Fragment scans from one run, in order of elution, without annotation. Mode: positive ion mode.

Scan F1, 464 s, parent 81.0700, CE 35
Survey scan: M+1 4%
    (79.0545,679)
    (81.0704,999)

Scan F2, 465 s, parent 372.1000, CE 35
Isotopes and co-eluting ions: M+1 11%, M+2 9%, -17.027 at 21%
    (73.0472,999)
    (74.0466,138)
    (91.0578,912)
    (101.0598,98)
    (268.9790,188)
    (269.9796,154)
    (285.0110,337)
    (286.0109,678)
    (355.0707,116)
    (356.0721,604)

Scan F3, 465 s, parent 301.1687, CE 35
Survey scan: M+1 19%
    (82.9150,158)
    (84.9600,536)
    (93.9551,181)
    (119.0497,999)
    (149.9952,197)
    (301.1703,404)

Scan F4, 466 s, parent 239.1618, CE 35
    (67.0345,271)
    (81.0701,316)
    (121.0152,217)
    (180.1991,245)
    (210.8162,255)
    (239.1628,999)

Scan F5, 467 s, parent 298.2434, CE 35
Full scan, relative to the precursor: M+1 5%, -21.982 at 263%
    (61.0138,65)
    (63.8948,78)
    (100.9291,86)
    (130.0376,75)
    (130.8799,79)
    (138.8547,81)
    (149.0006,70)
    (171.8663,72)
    (186.0131,78)
    (298.2447,999)

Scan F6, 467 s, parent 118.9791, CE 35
    (64.0848,799)
    (72.0812,999)
    (73.9906,942)
    (87.9254,867)
    (110.1245,951)

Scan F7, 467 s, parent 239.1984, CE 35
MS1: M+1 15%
    (79.0068,67)
    (118.0396,66)
    (123.1652,67)
    (231.2929,73)
    (239.1989,999)

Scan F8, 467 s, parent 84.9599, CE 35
    (55.3920,687)
    (59.5812,890)
    (61.1309,639)
    (64.3300,649)
    (71.9107,746)
    (73.0103,725)
    (82.4121,999)

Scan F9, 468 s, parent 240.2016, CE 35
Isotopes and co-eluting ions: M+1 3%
    (53.3149,489)
    (56.4329,542)
    (56.4701,449)
    (93.4713,423)
    (93.9311,503)
    (105.7032,460)
    (131.4342,420)
    (233.8927,432)
    (235.5726,528)
    (240.2029,999)

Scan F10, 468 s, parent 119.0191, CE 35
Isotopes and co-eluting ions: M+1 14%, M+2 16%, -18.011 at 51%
    (59.1844,605)
    (69.0702,999)
    (88.0362,671)
    (107.1964,582)
    (116.8186,763)

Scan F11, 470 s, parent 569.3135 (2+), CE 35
    (56.4826,44)
    (74.9691,47)
    (76.3471,45)
    (86.0968,52)
    (105.7722,45)
    (183.2112,52)
    (288.9067,44)
    (569.3169,999)
    (676.9547,52)
    (714.6984,45)

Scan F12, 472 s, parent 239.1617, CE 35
    (68.9537,310)
    (143.0105,270)
    (148.8155,279)
    (239.1628,999)

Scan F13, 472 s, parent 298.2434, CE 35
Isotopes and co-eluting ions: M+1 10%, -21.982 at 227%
    (174.8650,79)
    (238.7322,89)
    (298.2445,999)

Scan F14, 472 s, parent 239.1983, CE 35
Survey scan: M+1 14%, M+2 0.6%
    (53.7115,73)
    (58.3486,81)
    (62.1157,82)
    (73.8223,69)
    (76.1801,72)
    (115.1765,69)
    (123.7138,76)
    (126.3185,71)
    (185.1367,67)
    (239.1989,999)

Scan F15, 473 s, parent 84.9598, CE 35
    (52.5817,776)
    (64.5237,999)
    (80.7237,950)

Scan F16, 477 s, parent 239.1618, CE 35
    (61.0868,158)
    (75.8952,192)
    (81.0701,252)
    (137.1090,188)
    (225.9288,172)
    (239.1625,999)

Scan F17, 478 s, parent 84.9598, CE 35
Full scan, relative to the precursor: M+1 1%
    (53.9524,732)
    (67.0271,749)
    (72.9572,999)
    (77.9474,666)

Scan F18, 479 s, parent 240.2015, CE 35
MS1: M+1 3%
    (52.2220,635)
    (57.7945,631)
    (103.6839,675)
    (116.1687,669)
    (117.3707,642)
    (135.9221,671)
    (148.4709,728)
    (157.7216,730)
    (207.2861,675)
    (240.2032,999)

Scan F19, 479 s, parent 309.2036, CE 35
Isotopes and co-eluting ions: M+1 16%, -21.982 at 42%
    (55.9414,87)
    (58.9224,94)
    (68.0925,92)
    (76.8952,86)
    (80.9481,207)
    (90.0434,87)
    (107.9670,165)
    (173.0075,84)
    (296.9082,85)
    (309.2049,999)

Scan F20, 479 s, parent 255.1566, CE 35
    (55.0545,75)
    (57.0701,126)
    (69.0701,132)
    (81.0704,89)
    (83.0858,123)
    (85.0471,66)
    (95.0857,80)
    (97.1017,77)
    (163.1501,68)
    (255.1575,999)

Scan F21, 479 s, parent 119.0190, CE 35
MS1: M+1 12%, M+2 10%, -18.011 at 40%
    (69.9695,715)
    (70.0254,999)
    (87.0807,966)
    (91.0545,816)

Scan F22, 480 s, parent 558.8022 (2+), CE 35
    (86.0969,999)
    (215.1395,316)
    (243.1353,433)
    (345.2144,357)
    (437.7399,101)
    (460.2433,82)
    (558.8041,126)
    (573.3249,131)
    (743.4326,95)
    (874.4729,113)

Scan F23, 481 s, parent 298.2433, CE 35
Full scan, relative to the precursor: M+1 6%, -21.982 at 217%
    (64.0496,59)
    (64.0831,63)
    (67.9130,56)
    (76.8728,62)
    (115.1297,68)
    (150.8887,66)
    (228.1340,60)
    (238.2988,65)
    (298.2444,999)

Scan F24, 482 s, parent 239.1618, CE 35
    (81.6168,183)
    (84.1261,181)
    (85.4306,211)
    (93.8245,194)
    (104.4736,192)
    (115.3736,178)
    (117.3618,195)
    (173.5352,590)
    (182.7335,190)
    (239.1624,999)

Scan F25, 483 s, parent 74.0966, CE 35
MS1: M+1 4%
    (52.2186,182)
    (52.6554,218)
    (58.2704,179)
    (62.0246,181)
    (66.7858,189)
    (74.0968,999)

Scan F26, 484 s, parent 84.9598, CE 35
    (50.0405,651)
    (50.1955,753)
    (52.7650,923)
    (54.1167,939)
    (57.0008,668)
    (58.2165,714)
    (61.2465,913)
    (62.3251,661)
    (83.1989,999)

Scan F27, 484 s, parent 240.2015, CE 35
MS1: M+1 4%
    (76.0247,306)
    (105.0340,400)
    (116.0702,400)
    (162.0554,375)
    (164.2000,362)
    (168.0041,443)
    (180.0659,999)
    (218.1255,340)
    (219.1946,380)
    (240.2020,618)

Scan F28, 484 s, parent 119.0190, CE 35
    (52.9307,837)
    (52.9857,799)
    (57.0811,917)
    (69.0699,999)
    (86.0186,928)
    (89.9803,880)

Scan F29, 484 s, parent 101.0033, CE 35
    (54.2598,230)
    (55.0546,999)
    (62.4949,212)
    (72.6303,215)
    (84.7656,203)
    (89.0782,209)
    (94.9004,260)

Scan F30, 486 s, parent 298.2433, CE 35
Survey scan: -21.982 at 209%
    (58.9160,59)
    (82.9098,64)
    (155.0082,63)
    (298.2443,999)

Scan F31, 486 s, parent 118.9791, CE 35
    (58.1481,886)
    (66.5103,839)
    (69.0701,991)
    (71.2177,822)
    (72.0809,826)
    (72.3285,826)
    (76.8174,918)
    (89.2450,791)
    (96.5398,879)
    (98.7462,999)

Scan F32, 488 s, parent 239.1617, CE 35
    (52.0173,249)
    (70.9270,281)
    (82.0837,262)
    (109.1013,268)
    (121.0606,267)
    (205.9335,299)
    (239.1624,999)

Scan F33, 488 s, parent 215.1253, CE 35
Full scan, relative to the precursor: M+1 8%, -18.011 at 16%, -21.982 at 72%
    (51.0570,80)
    (67.0543,95)
    (149.9705,97)
    (149.9966,81)
    (215.1260,999)

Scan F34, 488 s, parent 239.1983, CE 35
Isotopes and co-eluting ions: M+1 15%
    (93.0701,62)
    (134.0964,70)
    (239.1989,999)

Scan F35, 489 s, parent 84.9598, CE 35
    (54.1781,801)
    (55.4813,924)
    (55.4943,916)
    (61.2272,762)
    (76.5244,877)
    (81.1071,999)

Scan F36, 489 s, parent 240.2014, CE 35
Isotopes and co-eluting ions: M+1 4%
    (87.0140,859)
    (90.9198,748)
    (97.1121,938)
    (166.9349,945)
    (187.0318,999)

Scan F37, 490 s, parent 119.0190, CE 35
    (72.0810,847)
    (79.1021,748)
    (91.0544,999)
    (93.9575,968)

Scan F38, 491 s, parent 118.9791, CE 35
    (53.9073,704)
    (55.0544,845)
    (57.0814,701)
    (72.0811,999)

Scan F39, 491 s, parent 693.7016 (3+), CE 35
    (86.0969,999)
    (109.6929,148)
    (132.1026,337)
    (173.5459,339)
    (219.1346,445)
    (411.8285,144)
    (563.0906,139)
    (693.7001,139)
    (904.2255,143)
    (1109.2083,176)

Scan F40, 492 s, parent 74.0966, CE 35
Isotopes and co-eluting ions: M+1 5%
    (60.0166,113)
    (63.2703,112)
    (63.5752,114)
    (74.0968,999)

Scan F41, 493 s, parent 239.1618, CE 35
    (81.0701,166)
    (85.0876,164)
    (117.8984,144)
    (165.0921,195)
    (191.8447,154)
    (239.1629,999)

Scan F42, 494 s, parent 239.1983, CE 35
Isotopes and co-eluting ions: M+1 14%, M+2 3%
    (55.9219,80)
    (68.8784,81)
    (95.0857,95)
    (157.0424,82)
    (164.1906,93)
    (239.1989,999)

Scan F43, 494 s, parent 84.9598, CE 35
    (51.1566,905)
    (68.3339,999)

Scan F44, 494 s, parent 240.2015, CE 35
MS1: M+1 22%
    (51.9822,458)
    (57.9242,482)
    (76.0642,450)
    (110.8640,542)
    (162.0549,517)
    (166.0504,805)
    (180.0660,999)
    (233.2585,473)
    (240.2019,933)

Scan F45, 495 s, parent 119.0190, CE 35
    (52.0368,818)
    (64.0325,999)
    (92.0890,928)
    (101.1021,798)

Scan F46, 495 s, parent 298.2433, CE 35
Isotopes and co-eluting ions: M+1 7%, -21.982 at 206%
    (80.0251,68)
    (111.9969,73)
    (149.9765,89)
    (149.9950,88)
    (150.0042,105)
    (150.0134,67)
    (162.9595,69)
    (185.1152,159)
    (281.1769,72)
    (298.2446,999)

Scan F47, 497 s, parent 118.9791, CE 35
    (77.0544,892)
    (81.0734,913)
    (84.9897,999)
    (91.0807,937)
    (105.0758,921)
    (106.8537,885)
    (114.1338,877)

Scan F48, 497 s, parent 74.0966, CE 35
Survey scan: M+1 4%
    (53.6291,105)
    (61.5581,113)
    (74.0968,999)

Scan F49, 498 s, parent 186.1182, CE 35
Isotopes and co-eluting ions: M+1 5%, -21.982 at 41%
    (66.0832,418)
    (67.0546,423)
    (93.9199,493)
    (101.1086,436)
    (107.0858,999)
    (156.8063,511)
    (186.1189,928)

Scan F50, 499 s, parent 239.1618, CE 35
    (78.8761,224)
    (81.0703,263)
    (100.8700,258)
    (144.8550,240)
    (239.1628,999)

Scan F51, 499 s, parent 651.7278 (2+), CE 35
    (56.0497,338)
    (78.6350,161)
    (104.0533,999)
    (133.0321,213)
    (143.5923,185)
    (150.0070,188)
    (150.0587,964)
    (280.5225,161)
    (511.6818,176)
    (1186.5250,162)

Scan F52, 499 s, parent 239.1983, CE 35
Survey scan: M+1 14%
    (127.0436,62)
    (134.0004,62)
    (178.8331,66)
    (197.9712,58)
    (206.0340,73)
    (239.1988,999)

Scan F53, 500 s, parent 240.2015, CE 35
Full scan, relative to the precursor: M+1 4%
    (52.9340,494)
    (117.0687,519)
    (124.0689,420)
    (159.8318,481)
    (215.1854,524)
    (231.8651,482)
    (232.8232,523)
    (240.2026,999)

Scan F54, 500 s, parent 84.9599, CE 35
    (54.2673,999)
    (62.9037,754)
    (71.9302,914)

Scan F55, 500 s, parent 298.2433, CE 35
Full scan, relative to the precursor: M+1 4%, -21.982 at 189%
    (73.0469,63)
    (228.7865,63)
    (269.7109,67)
    (298.2446,999)

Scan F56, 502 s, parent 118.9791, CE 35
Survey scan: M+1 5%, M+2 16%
    (50.5905,729)
    (52.6636,776)
    (78.7221,735)
    (82.7314,763)
    (87.0807,999)

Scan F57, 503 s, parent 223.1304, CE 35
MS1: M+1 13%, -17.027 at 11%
    (66.9135,325)
    (66.9495,328)
    (80.9482,398)
    (107.0859,350)
    (144.1432,415)
    (149.0239,713)
    (191.1046,999)
    (204.9278,333)
    (209.0133,744)
    (223.1317,605)

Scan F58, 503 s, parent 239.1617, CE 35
    (60.9186,195)
    (94.1160,217)
    (95.0858,237)
    (239.1627,999)

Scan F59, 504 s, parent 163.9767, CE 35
    (55.9347,420)
    (55.9455,796)
    (57.0701,999)
    (73.0287,813)
    (74.0321,423)
    (89.0599,442)
    (99.9356,324)
    (104.0224,287)
    (117.9459,760)
    (124.9595,279)

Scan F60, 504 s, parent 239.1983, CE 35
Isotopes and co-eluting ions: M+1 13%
    (55.9456,89)
    (81.0703,99)
    (151.8171,82)
    (209.2195,82)
    (239.1988,999)

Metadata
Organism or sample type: Vibrio cholerae
Mass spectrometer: Thermo Fusion Orbitrap
Method: rp pos
Material: bacterial cells
Strain: N16961 background
This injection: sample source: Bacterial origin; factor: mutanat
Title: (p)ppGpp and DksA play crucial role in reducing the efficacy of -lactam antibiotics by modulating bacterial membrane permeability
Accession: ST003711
